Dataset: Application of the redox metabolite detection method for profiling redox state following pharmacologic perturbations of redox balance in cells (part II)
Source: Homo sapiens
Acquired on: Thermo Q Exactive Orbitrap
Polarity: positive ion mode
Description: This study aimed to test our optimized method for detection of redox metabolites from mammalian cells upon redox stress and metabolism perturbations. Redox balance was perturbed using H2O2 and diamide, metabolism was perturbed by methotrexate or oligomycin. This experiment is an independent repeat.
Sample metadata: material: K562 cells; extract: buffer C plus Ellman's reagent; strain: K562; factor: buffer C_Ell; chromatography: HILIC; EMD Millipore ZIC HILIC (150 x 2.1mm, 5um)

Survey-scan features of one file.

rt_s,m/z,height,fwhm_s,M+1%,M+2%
104,336.310,6.4e5,15,-,-
104,81.618,6.2e5,13,-,-
104,843.662,6.0e5,47,-,-
104,831.570,5.8e5,13,-,-
104,800.650,5.2e5,19,-,-
104,339.263,5.1e5,17,-,-
104,691.509,4.3e5,21,-,-
104,78.285,3.7e5,19,-,-
104,90.513,3.6e5,17,-,-
104,84.842,2.9e5,11,-,-
106,786.657,9.9e5,11,-,-
106,721.554,9.7e5,17,-,-
106,87.623,8.3e5,26,-,-
106,78.174,8.1e5,23,-,-
106,817.645,7.2e5,21,-,-
106,78.173,6.6e5,23,-,-
106,753.559,4.1e5,15,67,-
106,372.065,3.2e5,11,-,-
106,275.257,3.2e5,8,-,-
106,85.841,2.5e5,11,-,-
108,650.438,7.4e5,13,-,-
108,700.526,6.1e5,21,-,-
108,456.052,5.9e5,11,-,-
108,373.305,5.7e5,11,-,-
108,360.179,5.7e5,8,-,-
108,798.633,5.3e5,26,-,-
108,356.352,4.9e5,21,-,-
108,737.579,4.8e5,17,-,-
108,77.949,2.6e5,8,-,-
108,82.842,2.2e5,8,-,-
111,454.292,9.3e5,19,-,-
111,550.386,8.5e5,15,-,-
111,676.545,7.6e5,15,-,-
111,342.299,7.0e5,13,-,-
111,722.595,6.7e5,15,-,-
111,316.320,6.2e5,17,-,-
111,570.354,6.0e5,17,-,-
111,568.338,3.7e5,8,-,-
111,152.047,3.0e5,11,-,-
113,163.075,8.9e5,11,-,-
113,508.376,7.1e5,17,-,-
113,209.153,6.4e5,11,-,-
113,510.355,5.3e5,11,-,-
113,237.196,5.2e5,11,-,-
113,330.336,5.2e5,26,-,-
113,544.339,4.4e5,13,-,-
113,237.184,3.4e5,8,-,-
113,869.678,2.2e5,8,-,-
115,466.328,6.8e5,19,-,-
115,643.224,5.3e5,13,-,-
115,399.357,5.3e5,19,-,-
115,273.253,4.5e5,21,-,-
115,508.339,3.3e5,13,-,-
117,217.107,9.9e5,9,-,-
117,480.344,8.2e5,17,-,-
117,787.663,7.0e5,39,-,-
117,564.358,5.3e5,13,-,-
117,239.148,3.2e5,8,-,-
117,308.206,1.5e5,9,-,-
119,142.032,9.8e5,11,-,-
119,669.203,8.8e5,15,-,-
119,532.083,6.4e5,11,-,-
119,494.141,5.8e5,9,-,-
119,220.133,5.1e5,11,-,-
119,393.157,4.5e5,11,-,-
119,211.096,4.4e5,8,-,-
119,111.092,4.1e5,71,-,-
119,251.185,3.8e5,11,-,-
119,300.289,3.2e5,17,-,-
119,731.573,2.7e5,17,-,-
121,468.308,9.0e5,17,-,-
121,91.053,7.9e5,11,-,-
121,438.169,4.2e5,9,-,-
121,83.775,4.0e5,9,-,-
121,95.040,4.0e5,9,-,-
121,161.039,3.8e5,9,-,-
121,217.064,3.2e5,9,-,-
121,495.326,3.2e5,15,-,-
121,347.036,2.8e5,9,-,-
121,87.735,2.7e5,9,-,-
123,274.273,5.4e5,17,-,-
123,791.624,5.2e5,24,-,-
123,230.247,4.4e5,13,-,-
123,726.540,3.6e5,13,-,-
123,82.955,3.6e5,19,-,-
123,862.628,3.5e5,24,-,-
123,120.081,3.4e5,11,-,-
123,700.526,3.0e5,24,-,-
123,163.133,2.7e5,9,-,-
123,423.287,2.6e5,9,-,-
123,81.618,2.5e5,24,-,-
123,78.615,1.7e5,9,-,-
123,89.842,1.6e5,11,-,-
124,308.170,4.8e5,8,-,-
125,240.232,7.4e5,13,-,-
125,432.309,5.8e5,15,-,-
125,116.107,3.4e5,13,-,-
125,495.378,3.2e5,9,-,-
125,302.305,3.0e5,19,-,-
125,868.675,2.8e5,24,-,-
